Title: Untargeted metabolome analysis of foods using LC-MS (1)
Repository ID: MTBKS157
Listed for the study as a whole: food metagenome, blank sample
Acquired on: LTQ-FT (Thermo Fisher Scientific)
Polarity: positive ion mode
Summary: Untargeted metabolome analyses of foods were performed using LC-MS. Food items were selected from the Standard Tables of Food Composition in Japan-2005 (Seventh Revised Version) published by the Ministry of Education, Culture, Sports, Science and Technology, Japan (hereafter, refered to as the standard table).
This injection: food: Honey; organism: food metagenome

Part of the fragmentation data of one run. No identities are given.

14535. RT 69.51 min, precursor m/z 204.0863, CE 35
83.9728 = 1
95.9659 = 14
96.9888 = 2
109.9921 = 1
113.8974 = 59
121.9128 = 1
125.9372 = 22
127.0388 = 3
137.9319 = 31
143.9346 = 17
145.0491 = 2
150.0457 = 10
156.0466 = 19
167.9082 = 100
186.0409 = 36

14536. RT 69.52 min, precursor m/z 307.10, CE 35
117.0821 = 4
120.9246 = 2
126.9138 = 2
144.9733 = 63
151.1402 = 5
165.1247 = 2
169.0891 = 7
173.1748 = 1
179.9410 = 3
181.1131 = 10
183.1650 = 2
191.9861 = 2
193.1105 = 5
199.9223 = 6
203.0147 = 10
206.9628 = 2
210.1264 = 5
217.2118 = 7
220.0449 = 4
228.8898 = 3
230.1428 = 2
235.0904 = 6
240.9072 = 7
242.2544 = 2
243.1138 = 8
247.2176 = 7
253.1047 = 8
261.1634 = 16
263.2244 = 5
271.0405 = 47
272.1187 = 3
277.0082 = 4
279.1104 = 8
289.1500 = 100
290.1267 = 4
297.7493 = 13

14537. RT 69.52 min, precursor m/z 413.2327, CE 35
151.1971 = 2
162.9598 = 3
180.8472 = 10
192.1548 = 3
223.1078 = 5
225.1520 = 2
237.0494 = 5
238.1385 = 3
243.0494 = 7
253.8066 = 3
255.0464 = 7
257.1425 = 4
268.1835 = 4
269.1021 = 5
270.9614 = 14
283.3146 = 10
291.3616 = 10
296.0667 = 4
297.2310 = 6
299.0583 = 12
300.2223 = 12
301.1465 = 7
311.3437 = 7
317.2931 = 2
319.2959 = 2
323.1044 = 14
325.1876 = 11
327.0992 = 9
335.1700 = 10
341.0812 = 7
352.2095 = 4
353.3177 = 11
367.3661 = 19
377.1386 = 3
378.4046 = 3
395.2927 = 100

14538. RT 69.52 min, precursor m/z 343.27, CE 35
240.8841 = 4
246.8542 = 1
249.0680 = 2
260.9503 = 1
271.2040 = 1
277.3184 = 2
283.9787 = 2
289.7669 = 4
303.3030 = 1
307.1022 = 3
311.1367 = 2
325.2994 = 100
326.1451 = 4

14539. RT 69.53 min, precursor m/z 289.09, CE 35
97.0809 = 4
105.0641 = 3
126.9291 = 59
139.0219 = 2
144.8884 = 4
151.0573 = 1
153.1289 = 2
156.9278 = 2
163.0182 = 2
164.9352 = 5
173.0718 = 1
174.8418 = 3
180.8787 = 1
183.1948 = 4
186.8368 = 2
192.8724 = 2
200.1249 = 4
201.2409 = 1
208.2590 = 1
211.1172 = 2
215.0725 = 7
223.0008 = 7
225.0784 = 4
233.0941 = 3
235.1343 = 19
236.9118 = 2
243.2877 = 8
243.9812 = 3
253.0728 = 33
258.2873 = 1
261.1046 = 6
271.1561 = 100
272.2195 = 4
280.1396 = 25
280.7740 = 3

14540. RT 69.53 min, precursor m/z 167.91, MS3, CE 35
109.9772 = 100
122.1116 = 11
125.8682 = 27
126.9608 = 3
137.9809 = 35
149.9773 = 9

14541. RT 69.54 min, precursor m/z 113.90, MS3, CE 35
95.9800 = 100

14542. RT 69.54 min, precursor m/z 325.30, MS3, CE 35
112.1145 = 5
129.2568 = 8
137.3420 = 5
149.3550 = 4
151.7108 = 5
168.9598 = 25
180.8775 = 15
225.1682 = 7
247.3080 = 61
248.0598 = 12
289.2027 = 4
297.2867 = 11
307.1584 = 100
307.7611 = 2

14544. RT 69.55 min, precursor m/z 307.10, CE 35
98.9606 = 2
127.0663 = 6
145.0447 = 50
147.0347 = 4
162.9270 = 2
180.9419 = 5
183.0127 = 3
184.1277 = 1
190.9030 = 2
209.1760 = 2
211.2629 = 12
217.1514 = 15
223.1648 = 4
225.2708 = 3
229.0632 = 5
241.1769 = 6
243.0408 = 6
247.1579 = 4
248.0251 = 1
253.2495 = 5
261.0202 = 14
264.9183 = 9
271.2837 = 8
277.1327 = 2
278.1155 = 2
278.8737 = 2
289.0461 = 100
289.9438 = 5

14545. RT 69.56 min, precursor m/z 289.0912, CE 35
127.0189 = 79
129.0876 = 2
144.9780 = 4
148.9258 = 3
151.0450 = 1
152.9511 = 1
169.1079 = 2
171.0983 = 3
175.1911 = 5
197.2111 = 2
200.1238 = 4
211.1686 = 4
215.0964 = 2
217.0023 = 5
222.9736 = 3
228.8133 = 6
235.1374 = 11
241.0722 = 1
243.0330 = 8
250.2311 = 4
253.0129 = 18
258.9785 = 2
260.9892 = 2
271.0946 = 100
280.2635 = 15
282.6917 = 1

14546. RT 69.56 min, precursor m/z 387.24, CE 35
142.9147 = 2
172.9740 = 4
213.2088 = 2
216.2581 = 5
225.0809 = 2
239.0027 = 7
243.0879 = 3
251.2678 = 3
255.0806 = 3
263.1278 = 4
279.3019 = 3
284.3013 = 4
284.9745 = 5
288.1558 = 7
295.1278 = 8
297.2482 = 23
299.2509 = 15
313.0929 = 4
318.6627 = 3
322.1005 = 4
325.1771 = 3
327.0996 = 2
328.3596 = 4
333.0906 = 5
338.1697 = 2
339.2566 = 2
340.8333 = 4
346.2053 = 3
350.7137 = 3
351.4250 = 21
355.1978 = 4
356.3628 = 3
369.2126 = 100
370.1335 = 8
372.3262 = 2
378.1996 = 14

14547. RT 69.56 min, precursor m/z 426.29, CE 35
145.1445 = 4
151.0869 = 2
167.0856 = 3
187.1302 = 7
191.1301 = 4
200.9031 = 6
215.0828 = 2
229.0718 = 10
231.2312 = 4
243.2584 = 12
260.7231 = 7
277.3179 = 5
282.9267 = 7
291.2799 = 2
298.9549 = 3
303.1413 = 1
319.1502 = 10
324.2565 = 2
336.2991 = 3
337.2282 = 9
339.2952 = 4
350.8895 = 4
368.3652 = 4
372.8452 = 6
380.1323 = 5
385.1740 = 18
386.0041 = 9
390.4521 = 20
391.2550 = 6
405.9148 = 2
408.2882 = 100
409.2917 = 26
415.6951 = 9
417.0307 = 52

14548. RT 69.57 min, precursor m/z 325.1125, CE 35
110.9547 = 4
121.0749 = 2
138.9915 = 3
145.1071 = 4
165.0223 = 1
169.0715 = 4
190.1914 = 2
207.1145 = 3
207.8551 = 1
212.1003 = 3
224.1534 = 4
225.0233 = 3
228.2714 = 6
229.2164 = 4
233.0392 = 2
245.1721 = 6
248.1225 = 4
249.1378 = 2
253.7831 = 4
260.0709 = 12
266.0508 = 7
269.2960 = 100
270.1858 = 15
272.2954 = 1
275.1863 = 2
277.2910 = 9
277.9934 = 8
280.0875 = 6
285.0616 = 11
289.8926 = 83
295.3429 = 2
304.1517 = 4
307.3239 = 10
308.2088 = 26

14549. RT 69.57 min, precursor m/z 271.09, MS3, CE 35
127.0538 = 16
164.6816 = 3
171.2855 = 11
192.9599 = 5
211.1065 = 2
215.2369 = 2
222.8952 = 14
225.2481 = 22
228.3563 = 9
235.1295 = 30
241.1473 = 12
242.9827 = 13
253.0539 = 100

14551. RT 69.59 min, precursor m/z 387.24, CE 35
128.9762 = 2
166.9629 = 3
193.1308 = 4
193.8965 = 4
196.8758 = 3
236.9603 = 3
243.2090 = 9
249.1651 = 4
253.2162 = 3
263.0445 = 9
264.0430 = 3
270.2161 = 5
279.1156 = 4
281.0681 = 5
291.1219 = 9
293.3317 = 8
295.3666 = 4
299.1303 = 7
302.2682 = 3
306.2016 = 6
307.2896 = 10
309.1530 = 6
315.1304 = 8
327.2597 = 6
338.2870 = 3
341.3967 = 6
343.3383 = 5
346.2682 = 3
349.2861 = 4
351.1225 = 10
353.3208 = 7
357.2621 = 8
367.1588 = 4
369.2866 = 100
373.2189 = 2
378.2680 = 9

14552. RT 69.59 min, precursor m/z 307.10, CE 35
99.0738 = 4
108.9640 = 3
126.9033 = 3
145.0351 = 36
174.8945 = 2
180.9112 = 3
191.1528 = 3
192.9276 = 3
199.0229 = 3
199.9277 = 3
206.8896 = 1
208.9280 = 2
211.0132 = 4
213.0880 = 4
220.9518 = 2
223.0801 = 5
224.0739 = 1
224.9805 = 1
229.0135 = 6
241.1649 = 3
249.1616 = 2
252.9753 = 3
260.2104 = 2
261.0639 = 10
262.9555 = 6
271.0895 = 18
279.2802 = 7
289.0183 = 100
297.8710 = 8

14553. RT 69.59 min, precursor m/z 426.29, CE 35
179.0043 = 18
189.2090 = 6
195.0827 = 17
255.0507 = 20
260.1118 = 5
307.3817 = 17
336.8403 = 18
338.3129 = 15
339.0359 = 58
351.4210 = 28
360.0473 = 14
366.1186 = 27
385.1347 = 10
391.2989 = 11
408.3650 = 100
409.2068 = 76
421.0738 = 18

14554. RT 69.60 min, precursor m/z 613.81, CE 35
222.8726 = 28
295.2072 = 25
345.1897 = 20
355.2479 = 7
357.1623 = 25
361.4282 = 26
364.2495 = 11
373.4459 = 39
390.8265 = 29
395.2887 = 22
402.9998 = 12
405.1144 = 8
426.2037 = 15
426.8788 = 36
441.2889 = 51
447.2468 = 39
452.4013 = 7
459.3500 = 7
475.1327 = 26
483.0909 = 36
493.0212 = 34
514.0292 = 55
523.1362 = 27
525.3880 = 16
536.4575 = 12
539.4337 = 76
541.2285 = 72
574.9048 = 65
577.4075 = 36
578.2987 = 9
579.3682 = 30
584.6273 = 20
594.1019 = 10
595.2333 = 100
596.5856 = 26

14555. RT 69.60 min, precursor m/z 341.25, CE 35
120.9713 = 2
122.9252 = 2
135.0051 = 2
147.1248 = 1
169.1147 = 2
187.0807 = 2
203.1606 = 2
208.0970 = 1
217.2483 = 1
244.9124 = 2
251.1136 = 3
253.2107 = 2
255.1459 = 1
259.0198 = 2
260.1714 = 2
267.0799 = 1
270.9509 = 3
281.2505 = 2
304.9346 = 3
323.2570 = 100
324.1477 = 3
331.7806 = 2

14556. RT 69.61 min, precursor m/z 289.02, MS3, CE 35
191.3373 = 33
211.0244 = 12
215.4178 = 6
231.2775 = 6
233.5417 = 7
235.2532 = 45
243.3839 = 11
253.0928 = 21
260.4516 = 21
261.2442 = 17
271.2170 = 100

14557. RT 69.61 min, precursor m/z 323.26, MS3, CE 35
90.9653 = 7
121.2521 = 8
135.1775 = 9
149.1272 = 23
152.9548 = 7
163.0052 = 13
167.0727 = 29
171.2760 = 19
173.0392 = 4
183.0958 = 15
195.1432 = 17
197.2722 = 22
207.1614 = 6
221.0820 = 5
239.0753 = 6
241.3948 = 11
245.5261 = 23
247.2126 = 36
254.8972 = 12
269.2164 = 7
295.0691 = 17
305.3932 = 100

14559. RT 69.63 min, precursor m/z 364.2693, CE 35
104.9464 = 9
118.9733 = 4
134.8661 = 12
137.1205 = 11
159.0392 = 5
163.1653 = 5
165.0876 = 5
169.1404 = 7
178.8918 = 7
185.0155 = 14
193.8661 = 13
194.9538 = 11
203.1854 = 100
237.0688 = 38
244.8168 = 12
251.2449 = 5
273.1359 = 13
274.9751 = 37
277.2750 = 5
281.1040 = 10
285.9214 = 18
289.1824 = 4
304.9880 = 5
308.1833 = 6
315.3159 = 15
323.1638 = 3
333.2473 = 5
340.8566 = 28
346.2892 = 56
347.1281 = 67

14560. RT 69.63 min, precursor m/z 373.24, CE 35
108.8564 = 2
128.9044 = 1
157.1337 = 2
161.9236 = 3
179.1615 = 1
191.2066 = 1
197.1210 = 3
201.1485 = 2
202.2275 = 1
211.0284 = 26
214.9330 = 3
216.8527 = 3
224.8560 = 2
241.1812 = 4
258.2871 = 1
261.1188 = 2
262.7449 = 9
270.8387 = 3
279.3224 = 10
281.2260 = 10
282.9911 = 53
285.1385 = 4
291.7557 = 7
294.6992 = 9
298.2063 = 3
309.1719 = 1
310.7883 = 3
324.0751 = 5
325.2013 = 4
327.2692 = 6
328.2375 = 5
337.4192 = 7
353.8174 = 5
355.2376 = 100
356.3459 = 5
364.2318 = 1

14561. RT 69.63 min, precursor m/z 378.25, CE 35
119.1249 = 3
122.9100 = 7
126.9254 = 8
133.1090 = 7
137.0120 = 5
149.0287 = 18
160.8529 = 4
165.0776 = 4
178.1449 = 7
179.1896 = 4
195.0270 = 4
197.1535 = 3
198.2012 = 18
199.1400 = 15
216.0958 = 4
236.9065 = 6
249.0486 = 3
250.8069 = 4
270.1566 = 8
273.0554 = 13
284.1589 = 4
287.8930 = 53
288.9629 = 20
297.3155 = 3
306.1564 = 4
312.1387 = 13
323.9564 = 8
332.2578 = 6
337.2085 = 5
342.6766 = 29
346.1801 = 4
350.0187 = 4
351.1805 = 9
359.4308 = 7
360.2478 = 100
361.1992 = 30

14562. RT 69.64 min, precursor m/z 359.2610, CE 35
143.0849 = 24
205.1020 = 37
238.2224 = 42
298.8290 = 32
303.3770 = 53
315.0786 = 65
318.1777 = 18
323.2699 = 100
342.3232 = 55

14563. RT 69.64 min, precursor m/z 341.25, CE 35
109.0120 = 1
121.0046 = 1
134.9090 = 5
147.0293 = 3
164.9588 = 1
169.1534 = 1
175.0926 = 3
183.2267 = 1
187.0354 = 1
217.2654 = 4
227.0780 = 1
244.8766 = 2
251.3041 = 5
253.1263 = 1
305.2252 = 3
306.1043 = 1
310.9679 = 3
312.9961 = 2
323.3343 = 100

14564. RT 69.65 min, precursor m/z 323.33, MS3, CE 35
111.1287 = 5
120.9647 = 9
134.4881 = 4
135.1446 = 24
143.0840 = 15
153.5330 = 9
168.8528 = 28
171.2526 = 26
182.9358 = 15
188.9990 = 15
191.3088 = 16
196.9310 = 5
205.1356 = 13
207.3404 = 5
208.9150 = 25
227.2869 = 12
240.9764 = 34
247.4517 = 10
265.2391 = 11
267.2376 = 19
281.2886 = 6
295.2664 = 5
305.2227 = 100

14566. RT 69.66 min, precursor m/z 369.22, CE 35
122.9680 = 2
124.8474 = 3
131.1416 = 4
136.9157 = 7
167.2088 = 5
180.8464 = 6
192.1309 = 5
193.0844 = 8
207.0322 = 6
221.0577 = 8
223.2197 = 5
235.1515 = 4
237.1720 = 6
239.2318 = 5
248.7558 = 9
256.9850 = 7
269.2792 = 4
271.3011 = 11
277.1095 = 3
279.1374 = 6
281.2621 = 11
283.2179 = 4
285.1705 = 12
291.3425 = 3
295.3243 = 8
299.1815 = 26
305.0135 = 6
309.1883 = 3
313.1049 = 24
322.9996 = 4
327.2555 = 6
333.1793 = 17
335.3600 = 8
337.2315 = 3
340.2944 = 3
351.2813 = 100

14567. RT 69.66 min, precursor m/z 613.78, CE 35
336.9395 = 16
361.1819 = 67
363.4229 = 22
397.3304 = 100
410.2644 = 12
438.3499 = 38
491.5104 = 41
496.3640 = 5
544.8940 = 15
552.2429 = 43
553.0952 = 24
568.7740 = 98
590.6938 = 63
594.8514 = 100
595.9212 = 21
605.5027 = 47

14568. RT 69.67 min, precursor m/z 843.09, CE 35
358.8280 = 20
380.9595 = 100
497.9546 = 20
663.0584 = 95
793.8301 = 22

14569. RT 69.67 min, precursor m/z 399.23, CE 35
152.8863 = 1
157.1135 = 2
196.7709 = 2
206.9701 = 1
211.1895 = 2
212.9224 = 2
225.1277 = 1
236.9817 = 2
242.9698 = 4
244.0707 = 2
251.1584 = 4
252.9813 = 5
255.2989 = 3
256.9922 = 2
261.2050 = 1
270.9553 = 3
279.2150 = 4
283.2159 = 11
285.1628 = 4
292.9168 = 2
294.2025 = 3
297.2732 = 17
299.2098 = 7
308.8593 = 7
310.9995 = 22
325.0820 = 5
327.2300 = 4
337.1329 = 4
338.2884 = 2
339.3219 = 2
340.8749 = 4
353.3611 = 3
363.2339 = 15
381.2543 = 100
382.2581 = 5
390.4709 = 2

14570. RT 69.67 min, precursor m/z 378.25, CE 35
137.1283 = 6
139.1177 = 6
152.8805 = 9
164.9645 = 12
171.0198 = 6
195.2473 = 6
198.0977 = 14
201.0798 = 11
203.9774 = 6
209.1731 = 9
210.1744 = 7
217.0331 = 13
222.9799 = 8
240.1941 = 6
248.2566 = 6
252.1770 = 10
253.1376 = 10
257.9514 = 15
275.1875 = 7
288.1413 = 100
291.2126 = 11
292.2038 = 12
294.0365 = 7
304.0437 = 12
314.2133 = 9
318.0851 = 27
318.9261 = 9
327.7056 = 10
328.6567 = 11
329.2700 = 12
335.1598 = 14
337.0855 = 7
342.8739 = 47
360.3112 = 60
361.1379 = 62
368.9632 = 23

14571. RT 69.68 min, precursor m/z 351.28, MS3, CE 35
140.9601 = 4
149.3101 = 5
193.1031 = 2
220.9806 = 6
234.9973 = 10
248.0802 = 13
249.4817 = 10
263.1322 = 13
269.3450 = 4
281.0805 = 2
309.3167 = 5
315.3335 = 7
323.3925 = 11
333.3433 = 100

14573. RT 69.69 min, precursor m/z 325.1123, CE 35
126.9424 = 3
144.9582 = 11
162.8931 = 9
186.9517 = 1
192.8740 = 2
199.0508 = 1
211.1415 = 1
212.0912 = 2
216.9918 = 4
223.0242 = 3
224.8268 = 3
228.9536 = 2
235.0894 = 2
247.1743 = 2
253.1214 = 7
258.1264 = 1
258.7815 = 15
261.1805 = 2
265.1849 = 3
268.1521 = 100
269.2361 = 67
270.9688 = 22
279.1797 = 2
280.7399 = 2
288.9248 = 100
307.1633 = 36
308.3011 = 1
309.0853 = 2

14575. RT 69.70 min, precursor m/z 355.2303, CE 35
123.0221 = 1
130.9930 = 1
151.1358 = 2
175.1680 = 3
185.2197 = 2
189.2264 = 2
199.1735 = 2
221.2643 = 3
223.0886 = 3
225.1036 = 1
226.1181 = 2
227.2028 = 3
238.0700 = 1
261.2425 = 3
277.3242 = 2
281.0824 = 2
291.1742 = 6
308.2825 = 1
313.2067 = 2
314.0476 = 16
319.0661 = 5
320.3068 = 3
323.0502 = 2
327.0041 = 3
332.1186 = 1
337.3057 = 100

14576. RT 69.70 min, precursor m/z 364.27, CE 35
127.0193 = 8
131.0273 = 9
150.8771 = 46
174.9761 = 14
200.9265 = 7
203.1362 = 100
211.1419 = 34
235.0404 = 30
273.9013 = 24
274.9976 = 25
280.2976 = 9
315.9928 = 26
323.0692 = 13
328.8663 = 17
346.1777 = 49
347.2636 = 39
355.0708 = 24

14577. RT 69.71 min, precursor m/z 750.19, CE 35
274.1014 = 16
383.4369 = 31
395.3723 = 35
426.2873 = 12
445.0004 = 76
520.2334 = 12
576.0421 = 37
629.9808 = 75
635.3262 = 18
641.2678 = 33
660.6130 = 29
731.6519 = 20
732.3282 = 100

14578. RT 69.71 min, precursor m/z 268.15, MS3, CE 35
212.1568 = 100

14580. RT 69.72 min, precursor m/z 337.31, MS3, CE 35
122.7981 = 2
133.2385 = 4
147.2278 = 9
167.1187 = 2
173.0540 = 4
181.2237 = 4
182.9310 = 2
185.1620 = 4
196.9043 = 6
201.3985 = 3
205.0546 = 6
209.3237 = 2
210.9339 = 3
217.4136 = 3
219.2500 = 8
229.0070 = 1
235.3756 = 5
236.5139 = 7
237.2897 = 3
238.9769 = 6
243.3509 = 16
252.3870 = 3
255.1053 = 2
261.3297 = 21
263.0247 = 3
265.4908 = 4
266.2481 = 1
270.3630 = 2
281.2175 = 2
293.4716 = 3
295.3636 = 8
296.1357 = 2
301.3644 = 3
309.7120 = 12
319.2874 = 100
322.2713 = 10

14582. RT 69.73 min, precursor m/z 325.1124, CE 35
151.0620 = 1
162.8764 = 9
208.9350 = 1
211.0317 = 1
212.9955 = 3
231.2284 = 1
235.0362 = 2
241.1029 = 2
252.8904 = 8
259.1419 = 11
260.9546 = 3
268.1871 = 79
269.1798 = 79
270.9957 = 32
279.2886 = 3
281.0135 = 2
288.8596 = 100
302.9988 = 2
307.1921 = 31
309.2288 = 2
